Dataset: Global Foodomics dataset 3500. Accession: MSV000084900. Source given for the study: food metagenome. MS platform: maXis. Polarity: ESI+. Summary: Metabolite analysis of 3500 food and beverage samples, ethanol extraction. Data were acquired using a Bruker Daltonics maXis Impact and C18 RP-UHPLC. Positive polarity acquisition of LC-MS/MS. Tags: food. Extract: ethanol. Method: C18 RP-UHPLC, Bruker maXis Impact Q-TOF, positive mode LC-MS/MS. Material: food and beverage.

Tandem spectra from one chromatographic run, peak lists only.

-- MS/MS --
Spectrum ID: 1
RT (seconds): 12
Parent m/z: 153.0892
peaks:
66.0188; 18
68.9821; 100
70.9789; 25
82.0129; 19
86.9922; 54
87.9934; 21
96.9884; 34
105.0030; 30
110.0074; 72
128.0185; 45

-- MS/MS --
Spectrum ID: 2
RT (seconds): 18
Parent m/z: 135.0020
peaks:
70.0643; 6
77.0386; 11
82.0395; 11
91.0544; 18
92.0252; 11
94.0391; 22
103.0537; 20
110.0339; 100
119.0341; 88
120.0186; 6

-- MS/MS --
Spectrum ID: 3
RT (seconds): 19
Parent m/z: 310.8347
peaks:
84.0801; 26
100.9902; 12
110.0708; 100
121.0642; 18
183.1478; 12
190.0613; 14
231.1237; 23
235.0820; 13
249.1348; 23
306.1188; 11

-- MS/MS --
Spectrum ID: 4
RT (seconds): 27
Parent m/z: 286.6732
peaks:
70.0653; 66
84.0802; 51
86.0960; 37
105.0654; 43
110.0707; 100
129.1010; 83
130.0864; 44
147.1124; 40
211.1202; 28
244.1649; 56

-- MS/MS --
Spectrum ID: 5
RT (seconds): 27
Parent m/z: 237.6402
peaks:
70.0644; 70
84.0803; 100
104.0522; 35
110.0706; 51
129.1012; 30
130.0857; 77
147.1124; 36
155.1183; 27
158.0996; 83
203.1208; 21

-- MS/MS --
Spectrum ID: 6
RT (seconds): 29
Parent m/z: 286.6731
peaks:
70.0648; 45
105.0646; 29
110.0706; 63
120.0799; 100
130.0859; 26
147.1100; 24
156.0767; 39
166.0874; 31
211.1174; 26
244.1652; 34

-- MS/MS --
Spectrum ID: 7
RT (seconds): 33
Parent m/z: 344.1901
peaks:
70.0647; 43
86.0958; 72
115.0863; 42
116.0697; 100
133.0592; 66
185.1643; 73
187.1066; 39
230.1132; 45
247.1402; 47
344.1895; 50

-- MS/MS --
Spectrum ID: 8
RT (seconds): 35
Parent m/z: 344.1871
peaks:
70.0645; 50
72.0803; 43
86.0965; 47
116.0701; 100
133.0606; 41
181.0968; 29
185.1635; 44
201.1243; 40
227.1025; 36
230.1136; 78

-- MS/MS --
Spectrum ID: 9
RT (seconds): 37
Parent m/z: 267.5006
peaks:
70.0645; 25
72.0806; 24
84.0449; 9
84.0801; 66
129.1018; 100
135.0804; 8
163.1086; 8
183.1474; 11
211.1413; 13
240.1339; 20

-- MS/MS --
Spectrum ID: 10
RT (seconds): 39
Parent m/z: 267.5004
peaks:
70.0638; 24
72.0794; 24
84.0798; 75
85.0839; 17
111.0896; 8
121.0636; 8
129.1018; 100
149.0106; 10
210.1606; 10
240.1317; 9

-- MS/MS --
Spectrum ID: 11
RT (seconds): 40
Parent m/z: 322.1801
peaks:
70.0651; 13
86.0958; 15
110.0712; 100
128.1063; 9
156.0756; 47
166.0610; 9
173.1275; 36
207.1230; 17
211.1179; 17
235.1187; 30

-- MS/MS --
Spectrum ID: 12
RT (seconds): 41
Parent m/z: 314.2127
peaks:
70.0643; 30
72.0801; 18
84.0811; 24
116.0698; 12
129.1018; 100
130.0861; 9
147.1123; 18
213.1229; 24
215.1377; 34
226.1543; 16

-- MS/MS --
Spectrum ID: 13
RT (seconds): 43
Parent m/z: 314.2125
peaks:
70.0642; 18
72.0813; 18
84.0803; 16
116.0694; 8
129.1017; 100
147.1130; 10
213.1225; 23
215.1391; 13
226.1555; 11
246.1805; 8

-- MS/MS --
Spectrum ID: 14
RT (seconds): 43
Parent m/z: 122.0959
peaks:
77.0379; 65
78.0406; 4
79.0538; 45
80.0566; 11
95.0485; 24
103.0531; 100
104.0592; 13
105.0443; 29
105.0696; 99
106.0719; 14

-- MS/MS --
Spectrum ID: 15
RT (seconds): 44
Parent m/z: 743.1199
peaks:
105.0691; 17
122.0960; 14
540.0070; 3
622.0294; 100
623.0323; 15
624.0328; 2

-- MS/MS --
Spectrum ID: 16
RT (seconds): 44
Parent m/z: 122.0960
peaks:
77.0378; 49
78.0412; 7
79.0545; 45
80.0574; 6
95.0492; 11
103.0537; 65
104.0559; 9
105.0443; 21
105.0694; 100
106.0726; 11

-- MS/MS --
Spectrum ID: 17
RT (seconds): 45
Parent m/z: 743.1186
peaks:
105.0695; 16
122.0959; 13
540.0082; 3
622.0291; 100
623.0303; 15
624.0339; 3

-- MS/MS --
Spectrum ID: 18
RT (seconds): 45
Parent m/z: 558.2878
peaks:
116.0701; 56
136.0751; 71
173.1278; 20
198.1228; 25
226.1181; 82
243.1079; 22
244.0930; 22
279.1329; 96
341.1458; 20
358.1711; 100

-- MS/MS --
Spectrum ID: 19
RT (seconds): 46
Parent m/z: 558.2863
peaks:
116.0700; 62
136.0751; 63
173.1279; 20
198.1229; 24
226.1169; 82
243.1089; 19
261.1190; 26
279.1329; 95
341.1475; 21
358.1708; 100

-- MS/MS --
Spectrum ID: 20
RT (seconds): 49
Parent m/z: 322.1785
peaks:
70.0657; 37
84.0449; 11
86.0966; 18
110.0702; 100
156.0758; 45
181.0967; 31
207.1228; 14
211.1201; 16
228.1455; 11
235.1184; 26

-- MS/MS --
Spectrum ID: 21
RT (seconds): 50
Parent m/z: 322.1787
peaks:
70.0644; 29
84.0440; 11
86.0937; 14
110.0704; 100
156.0760; 76
166.0612; 10
181.0975; 26
207.1232; 12
211.1194; 32
235.1188; 39

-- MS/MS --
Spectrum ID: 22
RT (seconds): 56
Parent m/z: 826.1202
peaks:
146.0584; 3
188.0701; 31
189.0725; 3
205.0961; 11
622.0287; 100
623.0317; 15
624.0350; 2

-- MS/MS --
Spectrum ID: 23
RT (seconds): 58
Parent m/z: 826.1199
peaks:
188.0697; 31
189.0726; 4
205.0965; 14
206.1007; 2
622.0289; 100
623.0302; 15

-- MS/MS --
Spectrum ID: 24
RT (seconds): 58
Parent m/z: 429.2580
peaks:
84.0799; 10
116.0708; 13
129.1014; 100
130.1045; 12
183.1484; 9
188.0718; 16
226.1547; 22
227.0785; 34
228.1684; 11
229.1528; 19

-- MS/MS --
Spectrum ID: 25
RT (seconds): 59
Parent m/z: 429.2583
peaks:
70.0662; 8
84.0808; 9
116.0695; 12
129.1015; 100
188.0700; 23
226.1543; 18
227.0813; 24
325.2215; 15
351.2130; 10
377.2029; 10

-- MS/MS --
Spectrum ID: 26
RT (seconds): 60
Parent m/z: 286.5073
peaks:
70.0653; 11
72.0814; 9
84.0440; 5
84.0803; 48
102.0558; 5
110.0716; 6
129.1014; 100
138.1260; 6
183.1449; 5
228.1710; 4

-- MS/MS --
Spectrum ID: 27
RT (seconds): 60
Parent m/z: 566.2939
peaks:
115.0859; 36
180.1113; 17
181.0963; 20
198.1241; 21
208.1076; 43
209.0928; 30
226.1181; 100
324.1514; 17
341.1825; 47
548.2810; 16

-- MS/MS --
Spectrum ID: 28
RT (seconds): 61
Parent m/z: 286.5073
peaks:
70.0652; 15
72.0805; 15
84.0807; 44
110.0712; 4
120.0668; 5
129.1018; 100
138.1255; 5
183.1491; 5
210.1584; 7
240.1343; 5

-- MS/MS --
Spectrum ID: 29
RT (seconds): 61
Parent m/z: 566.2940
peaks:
180.1132; 19
181.0953; 27
198.1224; 45
208.1080; 41
209.0897; 43
226.1186; 100
324.1555; 20
341.1824; 27
406.2072; 22
548.2806; 21

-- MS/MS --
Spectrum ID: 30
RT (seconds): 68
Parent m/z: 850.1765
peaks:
86.0964; 4
116.0700; 32
229.1541; 100
230.1582; 14
